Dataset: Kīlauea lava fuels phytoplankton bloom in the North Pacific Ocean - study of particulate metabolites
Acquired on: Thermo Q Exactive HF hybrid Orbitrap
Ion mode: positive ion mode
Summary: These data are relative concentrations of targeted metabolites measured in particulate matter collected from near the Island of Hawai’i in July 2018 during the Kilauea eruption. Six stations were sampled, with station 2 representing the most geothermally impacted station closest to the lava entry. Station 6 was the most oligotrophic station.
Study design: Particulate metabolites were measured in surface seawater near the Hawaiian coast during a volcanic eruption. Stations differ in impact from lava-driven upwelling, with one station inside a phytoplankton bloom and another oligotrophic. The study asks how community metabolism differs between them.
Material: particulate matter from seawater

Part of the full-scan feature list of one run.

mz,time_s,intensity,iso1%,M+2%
304.1501,54,8.2e4,-,-
247.1288,55,1.0e6,13,-
287.1109,55,3.9e5,-,-
168.5649,55,3.5e5,-,-
222.6048,55,3.1e5,-,-
122.0602,55,2.6e5,-,-
184.0302,55,2.1e5,-,-
147.5942,55,2.0e5,-,-
282.1423,55,1.9e5,-,-
239.0336,55,1.6e5,-,-
244.0135,55,1.5e5,-,-
245.1907,55,1.5e5,-,-
216.0179,55,1.4e5,-,-
714.3343,55,1.3e5,-,-
417.2453,55,1.1e5,-,-
153.0407,55,7.0e5,-,-
246.1871,55,4.7e5,-,-
196.0205,55,4.4e5,-,-
135.0302,55,3.9e5,-,-
303.1059,55,3.3e5,-,-
133.0860,55,2.6e5,-,-
189.0523,55,2.3e5,-,-
237.6371,55,2.3e5,-,-
110.0352,55,2.1e5,-,-
127.0755,55,2.0e5,-,-
141.0910,55,2.0e5,-,-
97.0652,55,1.9e5,-,-
175.0357,55,1.9e5,-,-
212.9992,55,1.8e5,-,-
310.9668,55,1.6e5,-,-
222.1125,55,1.6e5,-,-
270.9580,55,1.5e5,-,-
290.1709,55,1.5e5,-,-
181.0715,55,1.1e5,-,-
128.0456,55,1.0e5,-,-
185.1536,55,9.5e4,-,-
190.0710,55,8.0e4,-,-
171.0997,55,7.5e4,-,-
255.0110,55,7.4e4,-,-
288.2028,55,5.4e5,-,-
190.0124,55,4.5e5,-,-
278.0368,55,3.1e5,-,-
260.1127,55,2.8e5,-,-
294.0143,55,2.6e5,-,-
165.5347,55,2.5e5,-,-
236.0090,55,2.2e5,-,-
235.0487,55,2.2e5,-,-
267.0587,55,2.0e5,-,-
226.0531,55,2.0e5,-,-
209.1261,55,2.0e5,-,-
352.1601,55,2.0e5,-,-
200.1213,55,1.8e5,-,-
107.5502,55,1.6e5,-,-
220.0313,55,1.5e5,-,-
191.0174,55,1.4e5,-,-
241.1545,55,1.3e5,-,-
309.0348,55,1.3e5,-,-
103.0507,55,7.9e4,-,-
206.1750,56,1.1e6,11,-
196.1543,56,9.8e5,9,-
172.1695,56,3.8e5,-,-
224.0776,56,2.3e5,-,-
187.0577,56,2.1e5,-,-
175.0532,56,1.5e5,-,-
219.0796,56,1.2e5,-,-
106.0866,56,1.2e5,-,-
128.0707,56,8.8e4,-,-
99.0139,56,7.2e4,-,-
124.0413,56,8.5e5,-,-
218.9746,56,5.7e5,-,-
149.0267,56,4.3e5,-,-
174.9534,56,2.9e5,-,-
250.1107,56,2.3e5,-,-
197.1146,56,1.8e5,-,-
317.1818,56,1.3e5,-,-
253.0563,56,1.2e5,-,-
254.9868,56,9.9e4,-,-
160.0968,56,9.9e4,-,-
226.8908,56,7.4e4,-,-
165.0702,56,7.4e4,-,-
140.0682,56,6.9e4,-,-
119.9878,56,6.4e4,-,-
279.1373,56,2.5e5,-,-
233.0995,56,2.5e5,-,-
192.1052,56,1.4e5,-,-
332.9550,56,1.0e5,-,-
252.1629,56,8.9e4,-,-
348.1766,56,8.2e4,-,-
319.1401,56,7.8e4,-,-
229.1181,56,7.7e4,-,-
167.0896,56,6.2e4,-,-
123.0554,57,5.5e5,-,-
318.1659,57,1.5e5,-,-
234.9470,57,1.1e5,-,-
235.9067,57,1.0e5,-,-
180.5743,57,7.4e4,-,-
184.1332,57,7.3e4,-,-
195.0877,57,6.2e4,-,-
330.1897,57,5.1e4,-,-
438.1597,57,6.5e5,17,-
450.1388,57,6.1e5,21,36
436.1441,57,5.7e5,19,-
240.1091,57,3.3e5,-,-
110.5220,57,1.5e5,-,-
216.1594,57,1.5e5,-,-
247.0714,57,1.3e5,-,-
248.0792,57,1.1e5,-,-
310.1761,57,9.9e4,-,-
472.1208,57,7.6e4,-,-
247.9484,57,5.5e4,-,-
155.0700,57,6.9e4,-,-
309.9390,57,5.6e4,-,-
494.0884,57,5.3e4,-,-
260.0755,57,4.7e4,-,-
180.8944,57,4.7e4,-,-
154.1226,58,1.7e5,-,-
193.0681,58,1.0e5,-,-
183.0740,58,8.2e4,-,-
143.0815,58,7.6e4,-,-
473.2133,58,7.2e4,-,-
385.1289,58,7.1e4,-,-
172.0967,58,6.7e4,-,-
279.0897,58,2.7e5,-,-
170.0924,58,1.8e5,-,-
339.1775,58,1.4e5,-,-
237.0903,58,8.4e4,-,-
201.0655,58,7.4e4,-,-
345.2133,58,6.4e4,-,-
202.1185,58,6.4e4,-,-
225.1210,58,5.5e4,-,-
252.0456,58,4.7e4,-,-
299.1601,58,3.0e5,-,-
301.1394,58,2.2e5,-,-
230.0700,58,1.1e5,-,-
346.0547,58,7.9e4,-,-
189.0434,58,7.7e4,-,-
180.5744,58,6.3e4,-,-
354.0332,58,4.7e4,-,-
153.0407,59,7.2e5,-,-
182.5900,59,7.2e5,18,-
119.0494,59,6.7e5,-,-
147.0440,59,5.4e5,-,-
91.0547,59,3.5e5,-,-
198.0622,59,3.4e5,-,-
364.1728,59,2.4e5,-,-
204.0632,59,2.1e5,-,-
121.0650,59,1.2e5,-,-
266.0336,59,1.2e5,-,-
226.0451,59,9.9e4,-,-
386.1548,59,5.7e4,-,-
107.0495,59,4.7e4,-,-
162.1124,59,6.7e5,-,-
166.0724,59,3.4e5,-,-
184.0945,59,1.9e5,-,-
194.1394,59,1.4e5,-,-
98.0969,59,1.4e5,-,-
250.0560,59,8.5e4,-,-
526.7594,59,7.5e4,-,-
283.1292,59,6.3e4,-,-
229.1548,59,6.2e4,-,-
111.5222,59,4.4e4,-,-
331.1864,59,1.0e6,16,-
282.1370,59,3.5e5,-,-
327.1948,59,2.3e5,-,-
383.1623,59,1.0e5,-,-
336.1653,59,9.7e4,-,-
304.1190,59,9.3e4,-,-
186.1489,59,7.5e4,-,-
194.0594,59,5.6e4,-,-
244.1657,59,5.1e4,-,-
265.0156,59,4.7e4,-,-
379.1477,59,3.5e5,20,-
161.5973,59,1.8e5,-,-
143.0693,59,1.1e5,-,-
270.9643,59,8.1e4,-,-
301.1759,59,6.0e4,-,-
152.0324,59,5.9e4,-,-
193.9737,59,5.7e4,-,-
184.5400,59,5.1e4,-,-
329.1707,60,5.5e5,17,-
322.1874,60,7.5e4,-,-
92.5228,60,6.4e4,-,-
218.1387,60,6.5e5,10,-
223.0966,60,1.3e5,-,-
297.8975,60,6.6e4,-,-
374.2035,60,6.4e4,-,-
261.1445,60,5.7e5,12,-
338.1822,60,1.1e5,-,-
155.0702,60,7.8e4,-,-
266.1479,60,6.5e4,-,-
382.1833,60,6.0e4,-,-
172.9564,61,9.6e5,-,-
337.1619,61,4.3e5,14,-
310.1398,61,9.9e4,-,-
359.1440,61,7.0e4,-,-
382.8372,61,5.7e4,-,-
216.1423,61,5.1e4,-,-
285.1445,61,8.1e5,29,-
93.0452,61,6.0e5,-,-
175.0787,61,2.7e5,-,-
